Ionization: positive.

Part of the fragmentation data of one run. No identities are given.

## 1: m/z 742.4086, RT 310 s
strong (>30%): 145.1022 163.1112 177.1160 215.1304 723.3888 739.3694 739.4180 739.9346 740.4221 742.4144
medium (5-30%): 133.0871 172.1049 185.1251 197.1217 231.1279 259.1577 483.3721 495.2716 551.3370 591.3513 707.4280 738.9203

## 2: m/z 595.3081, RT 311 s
strong (>30%): 595.3115
medium (5-30%): 89.0610 133.0828 157.1203 187.1349 199.1327 267.1581 324.2621 376.2225 407.2052 591.8538 592.3547 592.8623 593.3009 593.3355
weak (<5%): 133.0992 155.1094 321.2560 323.2192 367.2123 405.2111 441.2743

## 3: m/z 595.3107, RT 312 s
strong (>30%): 593.3349 595.3157
medium (5-30%): 133.0890 199.1272 215.1295 321.2468 323.2606 325.2723 407.1974 437.2173 591.8527 592.3163 592.3604
weak (<5%): 120.0883 128.0686 177.1149 211.0947 227.1382 253.1355 263.0862 477.2480 592.8638

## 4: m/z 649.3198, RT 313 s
strong (>30%): 649.3201
medium (5-30%): 89.0591 133.0872 171.1041 179.1071 207.0942 211.0953 215.1306 227.1290 253.1427 320.1373 461.2133 509.2475 575.3536 629.3679 632.3134 645.8369 646.3535 646.4197 647.3455 647.3892 647.4281

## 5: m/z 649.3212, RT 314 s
strong (>30%): 646.4130 647.3627 649.3231
medium (5-30%): 125.0975 133.0865 141.0910 215.1253 235.0973 249.1054 321.2427 338.6815 340.2559 389.2016 438.6928 441.2573 461.2166 462.2310 555.2692 610.3589 631.4067 646.3466 647.4272

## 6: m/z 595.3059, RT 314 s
strong (>30%): 593.3283 595.3090
medium (5-30%): 125.0975 134.0884 157.1211 199.1323 207.0169 211.0934 215.1209 227.1351 259.1494 319.1942 339.2517 348.1438 351.1903 405.2618 408.1961 421.2187 500.3080 560.8240 577.3262 592.3629

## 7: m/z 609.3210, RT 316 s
strong (>30%): 606.3395 609.3250
medium (5-30%): 201.0919 216.1325 227.1340 233.1153 277.2185 293.2133 315.1729 336.2223 337.2234 423.1996 425.2737 426.3163 426.3381 449.3079 576.3038 597.3079 599.3727 605.3874 606.3996 607.3128

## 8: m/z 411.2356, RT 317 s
strong (>30%): 411.2318
medium (5-30%): 84.0445 95.0868 113.1034 121.0611 123.0412 144.0458 145.0960 157.0994 180.1293 211.1421 216.0655 243.1280 350.6514 369.1819 375.2590
weak (<5%): 93.0677 119.0855 187.1059 215.0626 313.1153 323.1171

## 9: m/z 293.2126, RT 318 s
strong (>30%): 81.0265 125.1265 131.0288 136.0362 149.0120 149.0943 167.1395 177.0066 177.1289 180.0805 189.0819 189.1084 202.1057 211.1328 229.1126 233.1515 252.1683 253.2116 275.1659 276.1975 291.1119 291.1572

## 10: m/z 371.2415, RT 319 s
strong (>30%): 371.2445
medium (5-30%): 111.0799 123.1177 127.0945 139.1109 149.1339 153.0864 159.0741 165.0551 171.1047 175.1134 189.1126 193.0532 195.1310 251.0395 257.1840 268.2689 309.1718 329.6841 333.2573 369.0163 369.3186

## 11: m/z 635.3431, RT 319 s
strong (>30%): 633.3596 635.3470
medium (5-30%): 133.0917 135.0769 167.1033 183.1079 215.1253 228.1644 249.0997 263.0784 295.1533 303.2284 323.2636 332.1910 337.2360 409.2125 451.2354 458.2045 607.4070 632.3505 632.4137 632.8552

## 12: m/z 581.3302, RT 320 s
strong (>30%): 579.3495 581.3306
medium (5-30%): 115.0699 123.1157 135.0968 165.0919 167.1047 171.1188 215.1350 229.1416 322.2217 323.2540 371.2422 387.2318 400.2021 409.2603 422.2643 437.2414 558.7874 577.8441 578.2935 578.3333

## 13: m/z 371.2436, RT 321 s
strong (>30%): 371.2449
medium (5-30%): 83.0862 97.0992 125.0949 127.1102 135.0830 171.1009 189.1112 293.2090 369.2370
weak (<5%): 176.1526 199.0963 199.1652 203.1149 207.0995 239.2114 257.1475 267.2122 268.2590 305.1916 351.0056 359.1744

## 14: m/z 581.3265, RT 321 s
strong (>30%): 579.3405 581.3277
medium (5-30%): 133.0802 137.0934 142.1210 151.1136 213.1476 217.0964 225.1624 239.1177 245.0694 277.1864 301.1662 323.2549 357.2265 393.2292 421.2002 439.2633 454.2481 563.3517 578.3398 579.2902

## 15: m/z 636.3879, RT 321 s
strong (>30%): 633.3652 633.8724 634.3720 636.3875
medium (5-30%): 91.0556 125.0964 135.0780 161.0958 227.1259 241.1064 249.1122 278.1591 293.2083 325.2766 350.2962 378.8625 412.2311 475.2307 621.3693 625.3378 632.8524 634.8601

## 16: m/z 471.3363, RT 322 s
strong (>30%): 471.3316
medium (5-30%): 95.0516 102.0682 107.0785 109.0312 137.1323 168.0547 261.1635 319.2246 373.1992 374.9218 385.2227 395.1560 398.8795 423.1727 435.2642 451.3174 453.3351 461.1913 468.3422 469.0089 469.3149

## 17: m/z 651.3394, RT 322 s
strong (>30%): 648.3965 649.3542 651.3422
medium (5-30%): 95.0840 123.1197 133.0869 177.0669 185.1164 251.0785 293.1050 305.2517 355.1407 437.2062 593.3610 602.3892 613.3122 636.3890 648.4471 648.9107 649.2980 649.4359 649.8350

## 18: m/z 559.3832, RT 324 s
strong (>30%): 559.3814
medium (5-30%): 95.0480 183.1361 213.1137 227.1134 398.2411 523.3649 544.3143 549.3142 556.3564 557.2731 557.3486
weak (<5%): 85.1022 215.1272 223.1727 223.2090 246.1468 291.1570 323.2454 352.2195 402.2354 405.2406

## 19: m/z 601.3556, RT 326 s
strong (>30%): 125.0939 143.1013 171.1007 189.1093 215.1387 227.1266 323.2585 397.2227 413.2455 545.4092 583.3470 585.3391 598.3399 599.3755
medium (5-30%): 301.2163 381.2593 398.2289 410.2310 517.3029 531.2816 580.3484 598.8564

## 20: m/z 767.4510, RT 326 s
strong (>30%): 765.3992 765.4427 767.4487
medium (5-30%): 119.0874 133.0842 163.0868 195.0669 215.1280 227.1274 233.0726 277.2174 385.2480 511.3691 579.3455 643.3575 763.4709 763.9196 764.4146 764.4501 764.5535 764.9692 765.9395

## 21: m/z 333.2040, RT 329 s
strong (>30%): 333.2051
medium (5-30%): 97.0633 101.0988 123.0493 123.0800 123.1178 141.1214 175.0769 190.0878 199.1374 227.0561 240.2096 241.1207 245.0631 264.2459 273.1635 286.0937 298.2303 314.6860 316.1895 331.1866 331.3370

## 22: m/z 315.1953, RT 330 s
strong (>30%): 187.1126 315.1988
medium (5-30%): 88.0709 95.0833 121.1008 149.0945 171.0437 171.0772 172.0675 193.1577 198.0485 199.1121 213.1259 223.0806 233.1128 247.0841 269.1872 277.2310 279.2300 295.2188 305.6680 313.1747

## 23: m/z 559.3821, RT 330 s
strong (>30%): 559.3821
medium (5-30%): 557.2945 557.3645
weak (<5%): 79.0552 133.0822 135.0721 135.0901 139.1075 143.0728 152.1296 197.1151 199.1402 238.1438 251.0889 277.1364 309.1869 319.2264 385.2630 413.2311 429.2504 539.3565 556.3440

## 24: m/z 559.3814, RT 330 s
strong (>30%): 557.3629 559.3801
weak (<5%): 89.0582 97.1036 133.0869 142.0905 173.1154 183.1215 187.1144 211.1378 347.1835 351.2083 354.2468 361.2625 415.2343 441.2256 505.3167 521.3583 540.3254 541.3537 556.3224 557.2685

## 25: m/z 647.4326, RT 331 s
strong (>30%): 647.4323
medium (5-30%): 157.0808 171.0992 201.1318 215.1328 243.0903 259.1661 329.1319 333.2098 335.2222 644.0189 644.3823 645.3080 645.4095 645.9078
weak (<5%): 89.0569 145.0984 517.2991 571.2576 627.3973 643.8759 644.4915

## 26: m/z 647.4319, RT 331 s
strong (>30%): 647.4334
medium (5-30%): 97.0635 105.0744 133.0845 149.0939 173.1349 259.1630 307.1345 317.1661 345.2198 349.2100 531.2723 590.2968 626.3923 627.3831 636.8630 643.9926 644.4008 644.8420 645.0281 645.3726 645.8856

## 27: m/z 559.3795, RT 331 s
strong (>30%): 557.3683 559.3793
medium (5-30%): 556.3521 557.2657
weak (<5%): 97.0999 109.1025 133.0879 161.1259 175.0942 191.1415 193.1224 197.1357 231.1336 283.1299 293.1790 321.2331 324.2426 353.2550 399.2823 403.2288 469.1483 557.8372

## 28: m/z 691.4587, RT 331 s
strong (>30%): 688.4257 689.3847 689.4328 691.4574
medium (5-30%): 89.0552 127.1079 137.0611 159.1168 173.1305 213.1165 215.1265 361.1950 389.7408 423.2301 544.3267 592.3647 600.3715 671.4242 673.4678 687.3837 688.3687 689.8829

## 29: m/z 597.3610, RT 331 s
strong (>30%): 595.3412 597.3602
medium (5-30%): 133.0849 177.1086 197.1241 199.1353 227.1994 235.1156 240.1591 287.1514 325.2674 327.1656 327.1905 397.2246 438.7895 486.2931 493.3384 509.7104 583.3412 594.2705 594.3453 595.4067

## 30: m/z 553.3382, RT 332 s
strong (>30%): 551.3139 551.3547 553.3336
medium (5-30%): 112.0523 133.0897 137.1301 209.1508 227.1289 231.1711 245.0706 275.1988 278.2101 291.1913 293.2095 325.1976 358.2068 401.2214 535.3234 537.3455 548.3202 550.3176 551.3997

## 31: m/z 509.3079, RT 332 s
strong (>30%): 509.3119
medium (5-30%): 87.0841 89.0600 133.0644 133.0824 170.1030 175.1446 183.1210 185.0812 199.1291 215.1348 231.0937 289.2332 306.1475 338.7278 344.3004 372.2155 417.2023 470.2571 491.3123 506.2993 507.3065

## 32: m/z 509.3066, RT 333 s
strong (>30%): 509.3087
medium (5-30%): 93.0688 123.1162 133.1069 149.1349 161.0720 161.1295 200.1369 221.1524 223.1766 234.1943 273.1016 279.2307 299.2063 305.1864 343.1790 373.4398 391.2928 429.3064 487.2111 498.2685 507.3305

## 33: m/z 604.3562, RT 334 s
strong (>30%): 601.3903 604.3594
medium (5-30%): 121.1031 143.1077 183.1010 192.1398 224.1296 225.1912 237.1435 245.1527 305.2483 399.2860 415.2334 437.2340 441.2983 449.2415 584.0047 585.3320 593.5636 601.8557 602.3419 602.3884

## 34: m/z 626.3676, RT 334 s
strong (>30%): 623.0289
medium (5-30%): 244.9240 245.9376 287.9436 541.0077 622.0379 623.3488 624.0295 626.3723
weak (<5%): 133.0997 149.0998 212.9155 232.9129 267.9456 271.9344 289.9398 393.9731 413.9827 456.9849 559.0172 623.4117 624.3643

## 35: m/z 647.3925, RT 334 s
strong (>30%): 644.3908 645.4109
medium (5-30%): 89.0582 133.0831 141.1286 199.1332 223.1091 227.1443 234.0695 259.1669 309.2019 381.1854 421.1724 459.2995 489.2842 525.2852 627.3611 627.4272 628.3942 632.4460 644.0094 645.8891

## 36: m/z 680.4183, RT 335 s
strong (>30%): 677.3807 680.4199
medium (5-30%): 89.0607 125.0932 157.1050 177.1147 215.1273 227.1252 240.1485 307.2651 321.2453 337.2319 471.2674 515.3226 659.4060 663.3496 663.4236 670.8920 676.3800 677.8940 678.3960 678.4392

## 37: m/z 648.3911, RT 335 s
strong (>30%): 645.3756 645.4269 646.4162 648.3922
medium (5-30%): 127.1126 133.0839 149.1535 191.0347 197.1168 215.1247 253.1397 259.1629 411.2990 419.2390 431.2487 471.1560 558.2997 627.4166 645.3185 645.8583 646.3849 646.8556

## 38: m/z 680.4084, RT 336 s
strong (>30%): 677.3557 678.3990 680.4161
medium (5-30%): 121.0983 133.0875 184.0708 189.1221 209.1508 259.2228 281.2298 285.1286 435.2301 454.2416 491.3144 494.2856 527.2912 545.6332 676.4108 676.4539 676.8933 677.9282 678.3611

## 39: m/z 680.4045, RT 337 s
strong (>30%): 215.1294 677.3778 678.3925 680.4081
medium (5-30%): 118.0891 133.0870 184.0711 203.1452 227.2031 269.1878 307.2619 321.2458 331.1920 371.2189 429.2387 493.2853 499.2695 517.2644 661.4339 677.4744 678.4659 678.9008

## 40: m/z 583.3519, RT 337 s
strong (>30%): 133.0859 307.2617 581.3452 583.3496
medium (5-30%): 89.0608 95.0865 99.0436 178.1187 205.0961 227.1998 229.1435 281.2491 305.2489 321.2531 489.2780 541.3491 564.3712 575.3404 580.3085 580.3509 581.2784 581.8373

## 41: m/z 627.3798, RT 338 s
strong (>30%): 624.0351 625.3782 627.3806
medium (5-30%): 95.0848 119.0907 193.1260 215.1294 227.1373 295.1637 307.2638 357.1949 393.2403 397.2189 451.3152 518.3335 530.3141 541.0117 607.8879 608.3763 624.3450 624.4213 624.8660

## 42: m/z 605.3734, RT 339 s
strong (>30%): 307.2649 603.3488 603.4017
medium (5-30%): 89.0607 93.0677 133.0850 147.1114 178.1213 195.1372 245.1358 277.2096 359.2133 398.2255 415.2813 486.3122 567.3242 569.3689 585.3851 601.2933 602.3600 602.8630 603.1298

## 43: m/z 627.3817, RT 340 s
strong (>30%): 624.0301 625.3664 627.3836
medium (5-30%): 89.0591 133.0880 189.1135 199.1279 219.1107 227.1960 263.2386 265.1374 307.2587 472.2636 542.0166 607.3835 609.3776 611.3483 615.3797 624.3708 624.8831 625.0331 625.8705

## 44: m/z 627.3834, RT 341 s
strong (>30%): 624.0339 624.3663 625.3682 627.3788
medium (5-30%): 89.0616 133.0864 215.1296 227.2014 243.1258 251.0786 269.1440 278.2127 305.2619 307.2618 308.2703 435.3076 607.3571 607.4420 609.3762 624.6649 624.8629 625.8670

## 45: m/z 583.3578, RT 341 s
strong (>30%): 581.3497 583.3550
medium (5-30%): 81.0716 89.0596 99.0775 113.0971 129.0556 133.0854 135.0782 177.1135 177.1420 207.1377 266.1708 307.2626 336.6607 347.1696 432.7581 437.2360 563.8500 580.3397 580.8418 581.8414

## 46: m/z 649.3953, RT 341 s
strong (>30%): 646.3738 647.3787 649.3914
medium (5-30%): 167.1076 177.1097 199.1327 215.1186 239.1457 307.2648 325.2743 447.2904 515.2737 581.3629 627.3903 628.4235 629.3926 629.9023 633.4123 640.3489 646.8906 647.4241 647.8703

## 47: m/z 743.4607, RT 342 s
strong (>30%): 171.1009 227.1264 227.2000 415.2314 707.4329 725.4354 739.4293 740.4071 741.4404
medium (5-30%): 89.0596 133.0827 144.0751 145.0524 199.1433 293.2112 307.2606 399.2295 437.2449 519.3337 569.3270 708.4429 741.9282

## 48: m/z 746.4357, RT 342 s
strong (>30%): 215.1271 227.1268 227.2025 569.3309 707.4356 744.4328 744.4826 746.4274
medium (5-30%): 89.0614 107.0850 127.1115 133.0856 189.1114 199.1355 287.1372 397.2084 399.2436 415.2391 537.2994 743.4056 743.4349 743.9502

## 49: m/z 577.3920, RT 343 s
strong (>30%): 575.3261 577.3889
medium (5-30%): 89.0597 119.0841 133.0882 177.1139 207.0527 227.2012 263.2420 281.2489 307.2663 308.2669 333.2256 337.2379 477.3182 539.2953 557.3185 563.8640 574.3350 574.4059 575.2880 575.3779

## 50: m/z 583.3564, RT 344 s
strong (>30%): 581.3431 583.3560
medium (5-30%): 177.1155 245.2272 279.2367 307.2617 323.2565 563.3576 563.8549 580.3546 580.8471 581.8541
weak (<5%): 81.0737 123.1210 156.0176 217.1987 227.2039 263.2373 277.2212 433.2579 563.9857 565.3164

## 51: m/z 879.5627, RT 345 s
strong (>30%): 879.5626
medium (5-30%): 307.2635 875.5222 876.5418 877.4494 877.5472
weak (<5%): 89.0626 151.1130 153.0986 189.1120 234.1370 383.2177 500.2997 506.3004 529.2815 581.3104 761.7025 768.2892 866.5383 875.4515 875.6011 876.0387

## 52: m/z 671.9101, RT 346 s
strong (>30%): 307.2620 669.3886 670.3969 671.9106
medium (5-30%): 89.0620 133.0828 133.1016 136.0880 161.0996 225.1648 308.2676 411.3082 466.3024 651.3996 651.9062 652.4282 653.4061 668.3450 668.3993 668.4714 668.8941 669.8943

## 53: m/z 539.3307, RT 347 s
strong (>30%): 307.2635 536.3220 537.3273 539.3367
medium (5-30%): 79.0562 89.0589 123.1244 125.1027 127.1079 163.1455 217.1241 227.1342 263.2386 275.1180 308.2714 421.7937 507.3571 527.8115 528.3366 536.8227 536.8630 537.8132

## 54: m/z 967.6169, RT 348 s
strong (>30%): 967.6179
medium (5-30%): 963.5924 964.6438 965.5258 965.5974
weak (<5%): 89.0583 159.1195 293.1128 307.2587 317.0946 399.2491 438.2686 469.2396 607.3458 629.3400 630.3225 638.2910 710.4243 845.9677 950.5842 963.5291 964.5635

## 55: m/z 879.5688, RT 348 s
strong (>30%): 879.5621
medium (5-30%): 781.5311 875.5259 877.5103 877.5531
weak (<5%): 125.1121 134.0890 199.1339 203.1132 217.1202 293.2208 307.2660 447.2260 464.3286 687.3947 735.4097 828.4533 869.4955 876.4421 876.5134 877.0082 878.0214

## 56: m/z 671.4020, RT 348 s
strong (>30%): 669.4008 671.4090
medium (5-30%): 89.0588 175.0786 189.1089 227.1320 277.2179 295.2258 307.2629 308.2653 465.3012 481.2947 651.4070 651.9105 652.4138 657.3710 668.3523 668.4092 668.8946 669.6962
weak (<5%): 261.1219 656.4185

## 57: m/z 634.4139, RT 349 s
strong (>30%): 142.0851 154.0853 454.3522 631.4055 632.8788
medium (5-30%): 133.0950 155.0829 171.0994 177.1113 199.1268 217.1630 323.2669 424.3366 436.3359 455.3562 472.3647 473.2382 613.8549 617.4177 631.3369 631.8472 632.3851

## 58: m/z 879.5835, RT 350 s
strong (>30%): 875.5019 877.4504 877.5442
medium (5-30%): 133.0834 177.1116 181.1253 199.1299 211.0927 447.1845 453.3183 465.2360 695.3984 703.4308 707.9176 722.7858 767.4485 781.5510 875.5942 876.4606 877.8210 877.9846 878.0237

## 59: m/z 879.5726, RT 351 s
strong (>30%): 879.5634
medium (5-30%): 215.1280 877.4590 877.5496
weak (<5%): 131.0823 171.1463 199.1306 245.1396 307.2582 335.2269 409.2658 553.2747 653.3541 781.5402 839.4803 875.5092 875.5572 875.6125 876.5463 876.5802 877.0337 877.9921

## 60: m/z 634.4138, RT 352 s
strong (>30%): 142.0838 154.0877 454.3531 455.3600 631.3700
medium (5-30%): 145.1024 163.1128 175.1515 231.1310 239.1418 259.1954 307.2603 323.2588 335.1895 472.3651 473.3638 616.4279 617.4153 631.4115 632.3386 632.3801 632.4319
